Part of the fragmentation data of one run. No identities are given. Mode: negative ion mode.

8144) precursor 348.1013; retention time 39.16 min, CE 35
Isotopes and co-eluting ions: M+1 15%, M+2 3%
304.0737 82
207.0538 100

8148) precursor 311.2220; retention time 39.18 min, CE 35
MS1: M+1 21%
293.1913 100

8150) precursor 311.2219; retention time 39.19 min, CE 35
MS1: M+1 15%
293.1998 100

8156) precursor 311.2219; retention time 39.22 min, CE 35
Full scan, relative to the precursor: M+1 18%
293.2356 100

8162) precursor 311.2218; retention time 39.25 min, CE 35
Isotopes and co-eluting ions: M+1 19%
293.2186 100

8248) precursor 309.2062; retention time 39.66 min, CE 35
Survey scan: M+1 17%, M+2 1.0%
291.2646 100
273.2252 6
247.1556 7

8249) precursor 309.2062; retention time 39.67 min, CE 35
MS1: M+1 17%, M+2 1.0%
293.2101 100
275.2359 12
267.2483 1
265.2283 4
249.2465 3
231.2745 1
227.1041 4
211.1539 39
201.2146 3
199.1976 15
197.2284 31
195.1952 3
193.1506 2
183.2189 3
171.2124 5

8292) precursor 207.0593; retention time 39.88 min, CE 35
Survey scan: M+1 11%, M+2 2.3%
189.0690 8
180.1352 3
179.0640 1
173.0350 100
163.0701 3
161.0142 5
134.0819 4
74.0812 41
72.0323 2

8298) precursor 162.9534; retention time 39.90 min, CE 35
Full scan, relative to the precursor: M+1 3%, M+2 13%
135.0889 3
126.9710 82
124.9976 100
119.0235 19

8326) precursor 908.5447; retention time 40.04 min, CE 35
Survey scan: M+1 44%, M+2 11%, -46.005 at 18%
893.3256 19
890.3217 15
834.6594 11
770.9139 14
762.8710 45
651.3153 20
626.3807 12
549.5752 14
510.1552 100
415.2700 11
408.4092 11

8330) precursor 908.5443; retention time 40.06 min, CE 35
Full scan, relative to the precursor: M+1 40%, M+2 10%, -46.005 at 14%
864.4138 100
831.4930 74
770.4944 81
652.1951 74
396.0893 55

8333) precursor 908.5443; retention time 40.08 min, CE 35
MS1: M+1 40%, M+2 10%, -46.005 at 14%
891.4852 50
871.3243 43
863.5298 40
849.4283 100
835.6245 43
791.9730 85
756.7750 73
719.0974 30
716.6797 43
516.0384 46
379.3792 53

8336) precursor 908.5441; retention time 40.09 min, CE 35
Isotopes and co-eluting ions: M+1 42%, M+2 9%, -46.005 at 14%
870.6349 57
851.6774 71
653.0706 45
572.5016 32
512.1851 18
511.3539 48
391.3892 100

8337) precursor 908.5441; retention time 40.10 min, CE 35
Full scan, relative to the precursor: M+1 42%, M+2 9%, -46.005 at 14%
891.4393 52
838.2233 60
809.2327 39
745.2721 46
737.3832 82
601.8257 42
498.0625 100
481.3882 39

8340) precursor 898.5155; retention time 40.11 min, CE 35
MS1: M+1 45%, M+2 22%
832.4074 100

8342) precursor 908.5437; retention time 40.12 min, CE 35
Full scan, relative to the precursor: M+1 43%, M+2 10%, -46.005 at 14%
891.1345 75
834.5385 62
781.1955 56
711.1763 75
653.2759 62
635.2183 100
633.7955 62
338.9517 81

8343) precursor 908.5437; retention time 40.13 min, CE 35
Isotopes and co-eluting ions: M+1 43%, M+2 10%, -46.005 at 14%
891.2045 28
863.3745 17
849.1851 22
833.6197 38
789.3766 13
761.2626 100
738.9259 18
668.2222 25
524.2472 37
509.3452 18

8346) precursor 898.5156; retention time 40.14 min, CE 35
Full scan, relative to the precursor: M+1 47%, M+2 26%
832.3602 100

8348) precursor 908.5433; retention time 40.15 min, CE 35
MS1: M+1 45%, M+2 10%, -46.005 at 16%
872.6331 28
866.5980 41
862.1515 31
832.5287 100
815.4783 28
772.6273 35
746.2704 35
509.2805 67
438.3751 70

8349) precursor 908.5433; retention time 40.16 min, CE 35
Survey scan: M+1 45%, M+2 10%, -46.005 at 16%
892.1021 51
863.4648 40
850.8478 53
849.2028 75
847.4638 28
646.4006 24
625.3324 29
621.1691 33
619.0929 46
608.9344 100
537.8076 38
487.0977 63
473.3769 38
463.5266 43
459.5518 31
447.3181 58
444.4404 28
419.2328 24
414.1157 19
397.2375 26
289.8465 26

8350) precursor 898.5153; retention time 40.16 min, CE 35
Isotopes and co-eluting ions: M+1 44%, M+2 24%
832.3940 100

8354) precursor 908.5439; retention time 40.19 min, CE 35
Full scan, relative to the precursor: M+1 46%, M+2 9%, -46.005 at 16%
894.2681 44
891.4710 32
890.1834 36
850.6135 66
849.8195 63
755.6222 47
723.7318 44
648.7791 100
511.2939 40
507.0638 55
478.1373 58
391.2488 47
342.8484 44

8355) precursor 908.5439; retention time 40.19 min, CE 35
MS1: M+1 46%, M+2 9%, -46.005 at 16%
863.4998 100
656.2529 33
541.9825 41
436.1363 40
263.8836 57

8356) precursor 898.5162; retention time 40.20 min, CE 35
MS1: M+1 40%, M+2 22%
832.3417 100

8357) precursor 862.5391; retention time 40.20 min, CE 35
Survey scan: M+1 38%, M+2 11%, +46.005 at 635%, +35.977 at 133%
845.3716 41
832.3962 100
799.9178 35
641.2434 62
420.4377 24

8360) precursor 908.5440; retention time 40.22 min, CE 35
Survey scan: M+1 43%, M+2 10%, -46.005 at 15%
894.6242 68
892.3899 65
886.5673 69
848.3753 71
837.2822 57
654.3081 100
548.8401 88

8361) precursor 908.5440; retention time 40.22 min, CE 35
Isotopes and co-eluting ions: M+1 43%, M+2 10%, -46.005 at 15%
863.1104 67
820.5140 38
780.2177 53
727.5699 46
283.2768 100

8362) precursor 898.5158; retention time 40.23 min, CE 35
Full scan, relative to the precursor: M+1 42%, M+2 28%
832.3834 100

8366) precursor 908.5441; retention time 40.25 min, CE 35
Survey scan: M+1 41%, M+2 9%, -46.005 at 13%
865.2631 43
841.1395 72
610.3272 43
556.0678 39
511.3945 100
420.0757 49
398.3364 56

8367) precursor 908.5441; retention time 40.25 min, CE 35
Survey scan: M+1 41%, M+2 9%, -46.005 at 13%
891.9203 49
877.3036 43
849.1837 65
839.9467 56
833.2059 30
812.0449 71
737.5224 33
693.3531 37
651.4008 100
599.1945 62
597.5190 40

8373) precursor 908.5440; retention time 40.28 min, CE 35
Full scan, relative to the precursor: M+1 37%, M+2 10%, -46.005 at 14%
891.6686 42
810.3327 57
669.2708 100
649.1367 36
646.2601 28
558.7326 28
512.3884 36
510.5281 65
353.1768 28
279.2187 45

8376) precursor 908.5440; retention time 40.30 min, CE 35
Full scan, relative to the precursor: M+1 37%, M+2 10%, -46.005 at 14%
873.0593 28
849.5421 83
848.8135 31
809.5865 37
753.1511 52
698.4390 43
677.5561 52
581.5783 100
579.6494 52
507.4426 34
465.3746 54
399.9157 73
271.0961 49

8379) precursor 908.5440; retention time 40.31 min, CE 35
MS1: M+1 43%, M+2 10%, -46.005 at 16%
892.6144 36
862.1194 59
850.2074 49
772.7530 96
770.4450 57
756.0995 65
752.2350 57
738.2958 78
718.5467 62
659.1353 41
646.1308 87
637.4500 82
605.9269 41
512.3557 62
510.8074 41
475.4291 45
473.4130 79
397.2659 100

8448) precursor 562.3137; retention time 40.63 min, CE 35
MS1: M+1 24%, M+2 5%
502.1248 100
277.3733 2

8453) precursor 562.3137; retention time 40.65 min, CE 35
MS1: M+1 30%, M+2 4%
502.1539 100
277.3357 1

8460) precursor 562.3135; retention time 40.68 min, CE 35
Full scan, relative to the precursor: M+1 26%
502.1185 100
277.3187 1

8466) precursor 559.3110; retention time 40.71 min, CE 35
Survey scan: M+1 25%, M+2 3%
512.9764 100
512.3058 12
277.2228 60
253.1347 7
235.1120 1

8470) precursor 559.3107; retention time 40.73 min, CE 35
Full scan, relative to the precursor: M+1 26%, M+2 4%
512.9944 100
512.3906 17
277.2360 62
253.1321 7
235.1354 1

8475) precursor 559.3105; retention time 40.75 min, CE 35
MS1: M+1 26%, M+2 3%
512.8673 100
277.2250 60
253.1116 7
235.2385 1

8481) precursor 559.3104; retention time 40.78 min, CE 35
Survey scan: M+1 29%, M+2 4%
512.9455 100
512.3167 15
277.2725 72
253.2113 9
235.1844 1

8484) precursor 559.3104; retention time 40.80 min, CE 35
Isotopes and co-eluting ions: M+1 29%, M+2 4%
514.0306 100
513.4247 23
278.3072 42
277.2728 24
254.1581 2
253.1234 3

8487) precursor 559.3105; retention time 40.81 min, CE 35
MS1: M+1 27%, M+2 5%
512.8993 100
277.2341 61
253.0991 8
235.1584 1

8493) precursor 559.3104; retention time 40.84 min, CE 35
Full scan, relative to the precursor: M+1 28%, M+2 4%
512.8949 100
277.3425 58
253.2092 7

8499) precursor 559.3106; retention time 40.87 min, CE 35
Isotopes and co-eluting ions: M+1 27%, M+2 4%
512.8629 100
277.2524 54
253.1930 7

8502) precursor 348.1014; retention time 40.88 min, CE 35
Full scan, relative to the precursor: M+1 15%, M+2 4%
304.1231 81
270.2122 1
207.0465 100

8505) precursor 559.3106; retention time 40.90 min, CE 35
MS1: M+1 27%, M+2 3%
512.9319 100
277.2953 53
253.1640 6

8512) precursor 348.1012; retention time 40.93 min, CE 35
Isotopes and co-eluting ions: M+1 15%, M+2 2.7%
304.1219 95
207.0663 100

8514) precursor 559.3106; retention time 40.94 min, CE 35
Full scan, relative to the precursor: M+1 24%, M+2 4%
512.9449 100
512.2578 10
277.2534 53
253.1101 6

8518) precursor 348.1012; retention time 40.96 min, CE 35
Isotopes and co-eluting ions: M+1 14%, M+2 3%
304.1515 80
269.9973 1
207.0427 100

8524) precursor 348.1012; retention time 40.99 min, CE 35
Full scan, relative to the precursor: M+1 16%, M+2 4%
304.1105 79
207.0439 100

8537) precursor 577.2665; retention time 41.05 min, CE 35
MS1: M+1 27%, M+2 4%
521.2520 2
469.1052 1
317.0894 5
300.0378 2
299.0117 53
277.2627 23
243.0486 12
226.0455 1
225.0361 100
207.0959 9
183.0975 4
165.0021 3

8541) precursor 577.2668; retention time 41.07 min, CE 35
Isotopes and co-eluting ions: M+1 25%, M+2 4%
521.2533 1
317.0831 7
300.1257 1
299.1198 52
277.2175 17
243.0478 13
226.0602 2
225.0570 100
207.0531 9
188.9342 2
182.9890 5
178.9770 1
165.0152 4

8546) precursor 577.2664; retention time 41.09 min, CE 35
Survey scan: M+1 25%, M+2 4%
521.2843 1
317.1143 6
300.1023 2
299.1284 46
277.1937 21
243.0369 12
226.0553 1
224.9961 100
207.0663 9
189.0588 2
183.0204 5
164.9726 4

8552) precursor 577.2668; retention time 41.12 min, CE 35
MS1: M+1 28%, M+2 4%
317.1929 6
300.1919 1
299.0879 54
277.3402 14
243.1311 18
225.9868 2
224.9812 100
207.0505 9
189.0620 1
183.0858 4
165.0666 4

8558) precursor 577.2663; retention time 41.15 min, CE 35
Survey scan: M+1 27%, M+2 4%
317.1229 7
299.0450 59
277.2953 22
243.0669 15
226.1171 1
225.0226 100
207.0617 10
189.1701 1
183.0913 5
165.0272 5

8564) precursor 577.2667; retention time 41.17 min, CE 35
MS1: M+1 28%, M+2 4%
521.2195 1
317.1556 7
299.1349 46
277.2188 20
242.9867 16
226.0195 3
224.9863 100
207.0415 9
183.0308 2
164.9788 5

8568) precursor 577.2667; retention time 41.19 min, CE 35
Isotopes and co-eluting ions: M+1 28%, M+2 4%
469.5564 1
317.0546 5
300.1509 14
299.0571 49
278.2945 11
277.3073 14
244.0368 3
243.0759 14
227.1236 1
226.0041 28
225.0103 100
207.9444 3
207.0948 10
189.0615 1
183.1088 3
166.0217 2
165.0761 5

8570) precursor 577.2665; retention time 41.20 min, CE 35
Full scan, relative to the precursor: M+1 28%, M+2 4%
521.2448 2
469.2924 1
317.0183 7
299.1312 48
278.2230 1
277.2277 21
243.0885 13
225.0715 100
207.0324 12
189.1004 1
183.0450 3
165.0206 5

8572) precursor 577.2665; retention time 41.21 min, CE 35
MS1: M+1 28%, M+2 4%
318.1385 2
317.1846 6
300.1384 12
299.0778 48
278.2735 11
277.2219 16
244.1523 3
243.0616 13
226.0115 20
224.9830 100
208.1110 2
207.0455 10
183.0553 3
165.1153 4

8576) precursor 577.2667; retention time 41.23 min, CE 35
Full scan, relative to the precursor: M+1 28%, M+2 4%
469.2526 2
317.0899 7
300.1201 2
299.0684 48
277.2733 19
243.0860 15
226.0022 3
225.0307 100
206.9691 7
188.9815 1
183.0846 2
165.0020 5

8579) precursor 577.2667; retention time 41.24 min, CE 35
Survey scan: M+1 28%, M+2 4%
470.2544 1
318.2063 2
317.1964 4
300.0580 14
299.0645 49
278.2856 10
277.1936 16
244.1047 3
243.0487 16
227.0604 2
226.0721 23
224.9810 100
208.1364 2
207.0668 10
188.9869 2
183.0335 3
165.0628 3

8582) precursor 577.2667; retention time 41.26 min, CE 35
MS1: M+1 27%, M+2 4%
317.1535 6
299.1047 44
277.3084 26
244.0950 1
242.9911 12
226.0539 2
224.9854 100
207.0695 8
183.0564 3
164.9817 5

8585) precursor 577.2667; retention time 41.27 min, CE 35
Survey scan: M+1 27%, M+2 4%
532.3683 1
470.0091 2
318.1871 2
317.1080 6
301.1314 1
300.1392 20
299.0903 49
278.3218 12
277.2455 12
244.1046 4
243.0232 14
227.0769 3
225.9868 27
225.0121 100
208.2169 2
207.0416 10
189.0417 1
183.0348 5
165.0398 3

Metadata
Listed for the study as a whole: Jatropha curcas, blank sample
Mass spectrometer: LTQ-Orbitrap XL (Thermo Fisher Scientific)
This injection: organism: Jatropha curcas; isolate: KDRI2022_SE15_JC0001; dev stage: stage 1 (female flower-buds); tissue: fruit
Data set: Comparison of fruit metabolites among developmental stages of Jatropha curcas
